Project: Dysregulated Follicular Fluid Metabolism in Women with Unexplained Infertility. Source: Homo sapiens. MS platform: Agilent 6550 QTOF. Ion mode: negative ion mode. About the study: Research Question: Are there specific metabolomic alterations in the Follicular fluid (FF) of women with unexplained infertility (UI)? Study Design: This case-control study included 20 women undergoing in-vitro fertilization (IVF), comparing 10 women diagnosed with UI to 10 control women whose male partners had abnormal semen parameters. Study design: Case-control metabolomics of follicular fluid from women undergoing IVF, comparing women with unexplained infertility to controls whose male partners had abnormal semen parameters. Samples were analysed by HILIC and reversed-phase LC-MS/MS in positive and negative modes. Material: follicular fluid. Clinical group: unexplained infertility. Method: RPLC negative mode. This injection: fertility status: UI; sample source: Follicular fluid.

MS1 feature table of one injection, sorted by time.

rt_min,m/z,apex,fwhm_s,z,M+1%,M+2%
7.94,182.983,1.4e3,127,-,-,-
8.00,507.205,5.0e3,27,1,39,-
8.00,363.245,4.5e3,34,-,-,-
8.00,250.146,2.3e3,35,-,-,-
8.00,332.988,2.1e3,46,-,-,-
8.00,283.132,1.4e3,21,-,-,-
8.00,212.992,1.3e3,130,-,-,-
8.06,452.990,4.3e3,124,-,-,-
8.06,916.537,3.6e3,23,1,69,-
8.06,428.989,3.6e3,124,-,-,-
8.06,836.460,3.4e3,26,-,-,-
8.06,533.005,3.3e3,84,-,-,-
8.06,329.182,2.8e3,27,-,-,-
8.06,620.174,2.8e3,19,-,-,-
8.06,618.177,2.4e3,28,-,-,-
8.06,154.988,2.2e3,163,-,-,-
8.06,572.245,1.7e3,20,-,-,-
8.06,834.447,1.4e3,16,-,-,-
8.15,504.997,5.0e3,112,-,-,-
8.15,570.249,4.2e3,30,-,-,-
8.15,434.987,4.0e3,109,-,-,-
8.15,398.988,4.0e3,139,-,-,-
8.15,516.996,4.0e3,169,-,-,-
8.15,372.989,4.0e3,156,-,-,-
8.15,466.992,3.9e3,176,-,-,-
8.15,378.982,3.6e3,56,-,-,-
8.15,352.984,3.0e3,167,-,-,-
8.15,240.986,2.5e3,138,-,-,-
8.15,244.979,2.3e3,163,-,-,-
8.15,326.982,2.2e3,43,-,-,-
8.15,979.582,1.9e3,17,-,-,-
8.15,312.990,1.8e3,98,-,-,-
8.15,146.983,1.6e3,144,-,-,-
8.15,464.261,1.4e3,45,-,-,-
8.20,522.994,4.7e3,85,-,-,-
8.20,862.477,4.7e3,34,1,45,-
8.20,412.989,4.4e3,116,-,-,-
8.20,474.254,4.3e3,30,-,-,-
8.20,470.991,4.3e3,115,-,-,-
8.20,440.990,4.2e3,173,-,-,-
